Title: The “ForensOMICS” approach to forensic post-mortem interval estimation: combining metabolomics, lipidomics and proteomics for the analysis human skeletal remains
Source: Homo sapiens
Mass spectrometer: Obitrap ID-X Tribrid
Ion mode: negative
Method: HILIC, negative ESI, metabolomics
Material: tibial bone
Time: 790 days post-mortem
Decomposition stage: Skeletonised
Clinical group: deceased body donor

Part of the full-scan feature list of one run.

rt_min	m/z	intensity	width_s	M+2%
7.14	612.388	3.4e4	8	-
7.14	844.630	3.1e4	8	-
7.14	375.256	3.1e4	15	-
7.14	377.294	3.1e4	6	-
7.14	714.840	3.0e4	9	-
7.14	406.305	3.0e4	10	-
7.14	453.924	3.0e4	5	-
7.14	678.812	2.8e4	12	-
7.14	736.374	2.7e4	5	-
7.14	495.361	2.6e4	20	-
7.14	413.190	2.5e4	5	-
7.14	625.260	2.4e4	37	-
7.14	704.809	2.3e4	12	-
7.14	438.287	8.2e4	6	-
7.14	765.576	8.1e4	11	-
7.14	708.524	8.0e4	4	-
7.14	622.469	8.0e4	3	-
7.14	626.534	8.0e4	5	-
7.14	561.302	7.3e4	6	-
7.14	656.882	6.3e4	25	-
7.14	411.268	6.2e4	7	-
7.14	616.504	5.2e4	5	-
7.14	822.610	5.0e4	7	-
7.14	780.563	4.8e4	6	35
7.14	840.563	4.6e4	7	-
7.14	646.853	4.4e4	48	-
7.14	488.892	4.4e4	4	-
7.14	451.269	4.3e4	5	-
7.14	754.547	4.3e4	6	-
7.14	730.545	4.3e4	5	-
7.14	643.524	4.0e4	4	-
7.14	526.866	3.7e4	6	-
7.14	608.319	3.4e4	18	-
7.14	624.865	3.4e4	10	-
7.14	807.426	3.2e4	12	-
7.14	724.870	3.2e4	16	-
7.14	798.592	2.9e4	4	-
7.14	930.613	2.9e4	5	-
7.14	746.576	2.8e4	6	-
7.14	832.449	2.8e4	8	-
7.14	608.345	2.8e4	8	-
7.14	390.901	2.7e4	6	-
7.14	500.850	2.5e4	34	-
7.14	830.535	2.5e4	4	-
7.14	655.361	2.4e4	18	-
7.14	385.937	2.4e4	10	-
7.14	618.848	2.4e4	38	-
7.14	662.840	2.4e4	17	-
7.14	719.566	2.3e4	10	-
7.15	590.489	1.0e5	5	28
7.15	617.508	8.7e4	4	24
7.15	431.191	8.3e4	6	-
7.15	795.592	7.5e4	5	44
7.15	588.474	6.3e4	5	-
7.15	633.341	5.7e4	15	-
7.15	878.599	4.7e4	5	-
7.15	588.836	4.2e4	21	-
7.15	572.342	4.0e4	15	-
7.15	471.280	3.7e4	5	-
7.15	586.324	3.3e4	8	-
7.15	802.584	3.0e4	8	-
7.15	523.235	2.9e4	8	-
7.15	866.586	2.8e4	31	-
7.15	560.307	2.4e4	9	-
7.17	700.444	3.0e4	10	-
7.17	512.176	2.9e4	9	-
7.17	582.819	2.7e4	8	-
7.17	574.847	2.4e4	38	-
7.18	675.387	1.0e5	21	21
7.18	686.427	9.8e4	10	-
7.18	1007.846	9.0e4	3	25
7.18	650.367	7.4e4	15	-
7.18	697.408	5.1e4	10	-
7.18	463.326	4.6e4	14	-
7.18	739.535	4.2e4	6	-
7.18	894.763	4.1e4	6	-
7.18	661.400	3.9e4	10	-
7.18	756.613	3.7e4	3	-
7.18	700.411	3.4e4	8	-
7.18	612.298	2.8e4	9	-
7.18	536.385	2.3e4	6	-
7.19	606.322	5.1e4	15	-
7.19	452.311	3.6e4	17	-
7.19	877.550	3.5e4	33	-
7.19	727.532	2.8e4	11	-
7.19	537.200	2.7e4	9	-
7.19	658.366	2.5e4	26	-
7.19	523.471	2.4e4	5	-
7.20	772.374	1.2e5	7	31
7.20	607.492	1.1e5	5	-
7.20	659.449	5.4e4	5	-
7.20	878.552	3.6e4	18	-
7.20	630.474	3.1e4	8	-
7.20	920.599	2.7e4	3	-
7.20	582.435	8.7e4	8	-
7.20	583.430	8.0e4	8	-
7.20	730.327	6.4e4	16	-
7.20	683.311	4.2e4	16	-
7.20	637.321	3.5e4	17	-
7.20	701.489	2.8e4	5	-
7.20	692.852	2.7e4	27	-
7.20	550.861	2.6e4	15	-
7.20	756.351	2.5e4	5	-
7.21	587.502	1.2e5	5	-
7.21	698.460	3.2e4	7	-
7.21	775.485	2.5e4	23	-
7.24	696.459	3.9e4	5	-
7.24	723.478	3.0e4	5	-
7.24	535.400	2.7e4	7	-
7.25	560.347	1.0e5	32	-
7.25	605.334	6.5e4	19	-
7.25	552.388	6.1e4	8	-
7.25	690.505	3.5e4	9	-
7.25	581.472	2.8e4	8	-
7.25	846.414	2.7e4	32	-
7.25	498.914	2.6e4	19	-
7.26	525.369	9.9e4	6	39
7.26	607.499	7.6e4	6	-
7.26	603.385	3.8e4	4	-
7.26	680.475	3.7e4	5	-
7.26	522.486	3.5e4	5	-
7.26	602.413	3.4e4	4	-
7.26	570.842	2.5e4	10	-
7.26	887.460	2.4e4	19	-
7.26	752.409	2.4e4	21	-
7.26	649.371	6.5e4	28	-
7.26	604.412	4.1e4	3	-
7.27	627.445	3.3e4	7	-
7.27	383.144	2.3e4	13	-
7.28	865.581	3.8e4	18	-
7.28	904.613	2.3e4	3	-
7.29	844.412	5.5e4	13	-
7.29	919.597	3.2e4	18	-
7.29	734.478	2.8e4	5	-
7.29	1007.845	2.5e4	6	-
7.30	552.497	1.1e5	4	-
7.30	755.351	3.5e4	14	-
7.30	862.605	2.6e4	3	-
7.31	747.427	4.7e4	16	-
7.31	637.514	4.1e4	5	-
7.31	886.460	3.2e4	23	-
7.32	868.573	2.9e4	3	-
7.33	790.557	4.0e4	6	50
7.33	638.453	3.7e4	6	-
7.33	438.872	2.5e4	36	-
7.34	721.410	4.4e4	29	-
7.34	756.350	2.3e4	17	-
7.35	940.645	1.1e5	6	-
7.35	726.384	8.9e4	56	-
7.35	618.472	2.9e4	7	-
7.35	702.505	2.8e4	6	-
7.35	710.627	2.8e4	5	-
7.35	385.937	2.5e4	9	-
7.36	594.508	1.1e5	7	-
7.36	549.486	9.3e4	6	-
7.36	565.444	5.6e4	5	-
7.36	1165.792	4.0e4	5	77
7.36	797.397	3.7e4	15	-
7.36	421.278	3.5e4	22	-
7.36	678.361	2.5e4	18	-
7.36	608.319	2.3e4	19	-
7.37	708.485	3.6e4	8	-
7.37	1002.631	2.9e4	5	-
7.37	1192.810	2.6e4	5	-
7.38	584.479	7.1e4	6	-
7.38	611.498	4.6e4	7	-
7.38	1175.820	3.7e4	7	-
7.39	440.284	3.0e4	23	-
7.39	728.386	2.6e4	26	-
7.39	704.809	2.4e4	22	-
7.39	589.427	2.3e4	3	-
7.39	370.159	2.3e4	25	-
7.40	784.578	3.3e4	36	-
7.40	512.877	2.9e4	3	-
7.40	377.294	2.3e4	8	-
7.42	801.562	4.0e4	5	-
7.42	739.534	2.7e4	17	-
7.44	715.569	6.1e4	5	-
7.44	833.554	4.8e4	7	-
7.44	827.558	4.3e4	5	-
7.44	831.560	3.4e4	22	-
7.45	979.555	9.7e4	5	16
7.45	905.551	7.0e4	5	-
7.45	973.537	5.1e4	5	-
7.45	1041.525	4.1e4	4	-
7.45	901.539	3.8e4	6	-
7.45	767.565	3.6e4	4	-
7.45	469.911	2.8e4	21	-
7.45	841.566	2.6e4	17	-
7.46	804.573	7.3e4	5	-
7.46	1047.542	6.2e4	5	-
7.46	783.574	6.1e4	25	-
7.46	1109.512	3.1e4	5	-
7.46	1115.529	2.9e4	6	-
7.46	840.470	2.8e4	26	-
7.46	969.526	2.7e4	5	-
7.46	835.551	2.7e4	4	-
7.46	902.745	6.0e4	4	-
7.46	724.399	3.6e4	13	-
7.46	834.556	2.9e4	6	-
7.46	808.624	2.9e4	10	-
7.46	807.427	2.7e4	23	-
7.47	765.570	1.1e5	8	-
7.47	845.414	4.4e4	6	-
7.47	631.345	3.9e4	27	-
7.47	789.473	3.3e4	18	-
7.47	359.261	2.8e4	28	-
7.47	611.450	2.6e4	6	-
7.47	902.542	2.3e4	5	-
7.47	1162.231	2.3e4	9	-
7.48	727.388	4.6e4	18	-
7.48	605.476	4.3e4	5	-
7.48	488.321	4.2e4	31	-
7.48	1160.234	3.5e4	7	-
7.48	561.345	3.4e4	18	-
7.49	536.392	5.6e4	7	-
7.50	627.445	2.6e4	6	-
7.51	947.803	5.9e4	3	-
7.51	762.454	4.8e4	7	-
7.51	1161.232	4.3e4	7	-
7.51	441.279	4.0e4	18	-
7.51	673.391	3.5e4	16	-
7.51	491.316	2.5e4	5	-
7.52	439.282	9.4e4	30	-
7.52	517.298	6.7e4	30	-
7.52	798.423	5.0e4	22	-
7.52	687.542	4.8e4	5	-
7.52	1159.233	3.3e4	13	-
7.52	898.575	3.2e4	7	-
7.52	920.597	3.1e4	9	-
7.52	710.363	2.8e4	18	-
7.52	489.285	2.7e4	29	-
7.52	700.410	2.5e4	25	-
7.52	645.383	2.5e4	15	-
7.53	361.124	2.3e4	30	-
7.53	377.248	2.3e4	12	-
7.56	810.950	6.9e4	6	-
7.56	869.596	5.6e4	6	-
7.56	892.614	4.6e4	3	-
7.57	827.625	6.4e4	13	-
7.57	764.453	2.5e4	26	-
7.57	841.933	2.4e4	5	-
7.58	570.508	4.6e4	5	-
7.58	874.610	3.3e4	25	-
7.58	690.505	3.2e4	3	-
7.58	560.479	3.1e4	5	-
7.58	563.429	2.5e4	3	-
7.58	599.868	2.3e4	17	-
7.59	722.406	4.5e4	26	-
7.59	1138.279	4.0e4	5	100
7.59	630.808	2.3e4	14	-
7.60	543.440	5.0e4	10	-
7.60	1135.185	2.7e4	3	-
7.60	601.504	2.4e4	2	-
7.60	387.096	2.4e4	5	-
7.61	708.824	4.2e4	48	-
7.61	748.428	3.4e4	9	-
7.62	467.303	2.5e4	12	-
7.62	784.508	2.4e4	5	-
7.62	598.852	2.4e4	49	-
7.62	494.834	2.3e4	17	-
7.63	633.494	3.7e4	5	-
7.64	853.640	6.3e4	9	-
7.64	640.837	6.1e4	17	-
7.66	601.523	5.1e4	3	-
7.66	379.920	3.1e4	11	-
7.66	698.583	2.9e4	7	-
7.67	590.489	1.2e5	4	35
7.67	570.464	7.0e4	4	-
7.67	617.509	5.4e4	2	-
7.67	597.483	4.2e4	4	-
7.67	634.821	3.6e4	16	-
7.67	492.896	2.6e4	10	-
7.68	644.848	8.8e4	47	-
7.68	742.535	5.5e4	6	-
7.68	526.866	4.1e4	11	-
7.68	566.833	3.4e4	13	-
7.68	506.860	3.2e4	16	-
7.68	498.846	2.9e4	10	-
7.69	668.505	3.0e4	3	-
7.69	515.895	2.9e4	15	-
7.69	617.431	8.2e4	8	-
7.69	520.848	5.3e4	4	-
7.69	733.438	5.1e4	17	-
7.69	774.804	2.6e4	9	-
7.69	792.794	2.5e4	13	-
7.70	635.475	6.8e4	6	-
7.70	707.592	6.2e4	3	-
7.70	621.470	6.0e4	5	-
7.70	886.750	3.9e4	3	-
7.70	620.536	3.6e4	7	-
7.70	662.839	2.3e4	5	-
7.71	568.627	2.9e4	3	-
7.72	608.502	6.8e4	5	-
7.72	708.453	5.1e4	6	-
7.72	1138.008	3.6e4	6	-
7.72	400.907	3.4e4	8	-
7.72	420.904	3.3e4	9	-
7.72	453.924	2.6e4	13	-
7.72	776.811	2.6e4	23	-
7.73	640.466	1.2e5	5	37
7.73	830.684	1.1e5	5	-
7.73	690.532	8.9e4	5	-
7.73	712.836	8.3e4	14	-
7.73	786.839	5.8e4	7	-
7.73	773.595	5.4e4	5	-
7.73	775.486	3.8e4	5	-
7.73	601.375	3.7e4	9	-
7.73	690.389	3.2e4	14	-
7.73	714.414	3.1e4	6	-
7.73	854.825	2.9e4	6	-
7.73	702.436	2.6e4	4	-
7.74	789.610	5.9e4	6	-
7.74	780.823	4.7e4	10	-
7.74	487.377	4.6e4	16	-
7.75	848.810	4.0e4	3	-
7.76	772.592	1.2e5	5	-
7.76	919.706	8.0e4	7	-
7.76	831.560	3.9e4	17	-
7.76	618.351	3.8e4	9	-
7.76	701.494	3.7e4	6	-
7.76	664.415	3.5e4	6	-
7.76	620.464	3.3e4	8	-
7.76	583.213	2.5e4	12	-
7.77	954.651	3.8e4	14	-
7.77	722.405	3.6e4	9	-
7.77	719.566	2.9e4	8	-
7.78	718.853	8.2e4	30	-
7.78	572.850	8.1e4	47	-
7.78	634.516	7.8e4	5	35
7.78	845.596	7.4e4	4	-
7.78	873.608	5.2e4	7	-
7.78	721.410	4.4e4	10	-
7.78	613.519	3.4e4	6	-
7.78	566.901	2.5e4	17	-
7.79	724.809	2.7e4	3	-
7.79	444.890	2.6e4	8	-
7.79	748.429	2.6e4	4	-
7.80	1136.004	3.8e4	4	-
7.80	702.807	3.2e4	5	-
7.80	566.833	3.0e4	6	-
7.80	651.368	2.5e4	9	-
7.80	469.911	2.4e4	4	-
7.81	658.560	4.1e4	3	-
7.82	529.424	5.7e4	5	-
7.82	759.575	4.2e4	11	-
7.82	632.347	2.7e4	7	-
7.82	488.321	2.5e4	8	-
7.83	411.268	3.2e4	8	-
7.83	642.444	3.0e4	4	-
7.84	708.612	1.2e5	5	-
7.84	1101.012	4.0e4	6	-
7.84	825.423	3.7e4	7	-
7.84	780.564	3.2e4	9	-
7.84	644.442	3.0e4	4	-
7.84	731.329	2.9e4	8	-
7.84	822.608	2.8e4	10	-
7.84	830.588	2.7e4	2	-
7.84	702.534	2.5e4	4	-
7.85	748.553	1.1e5	5	24
7.85	878.662	9.5e4	17	-
7.85	835.612	7.8e4	16	-
7.85	647.534	6.5e4	5	-
7.85	903.438	6.5e4	7	-
7.85	1127.028	6.4e4	3	-
7.85	698.583	5.7e4	6	41
7.85	919.597	5.6e4	8	-
7.85	1102.004	5.4e4	5	-
7.85	869.759	4.8e4	5	-
7.85	796.594	4.8e4	5	59
7.85	877.551	4.7e4	8	37
7.85	873.666	4.7e4	5	-
7.85	820.591	4.6e4	5	-
7.85	819.405	4.2e4	5	-
7.85	725.603	4.2e4	5	-
7.85	912.602	3.9e4	6	-
7.85	676.392	3.7e4	9	-
7.85	535.384	3.6e4	7	-
7.85	711.432	3.3e4	6	-
7.85	803.418	2.7e4	5	-
7.85	941.799	2.6e4	3	-
7.85	406.305	2.5e4	10	-
7.85	739.535	2.3e4	6	-
7.85	446.261	2.3e4	14	-
7.86	767.464	1.2e5	6	-
7.86	862.638	1.1e5	4	32
7.86	835.450	9.6e4	6	-
7.86	621.460	7.6e4	6	-
7.86	685.422	6.7e4	17	-
7.86	605.474	6.7e4	4	-
7.86	753.544	6.4e4	10	60
7.86	673.461	6.3e4	5	-
7.86	1149.993	5.8e4	5	-
7.86	983.845	5.4e4	4	32
7.86	663.429	4.7e4	5	-
7.86	673.392	4.7e4	10	-
7.86	920.708	4.6e4	5	-
7.86	774.375	4.0e4	5	-
7.86	893.408	3.4e4	6	-
7.86	677.482	3.3e4	5	-
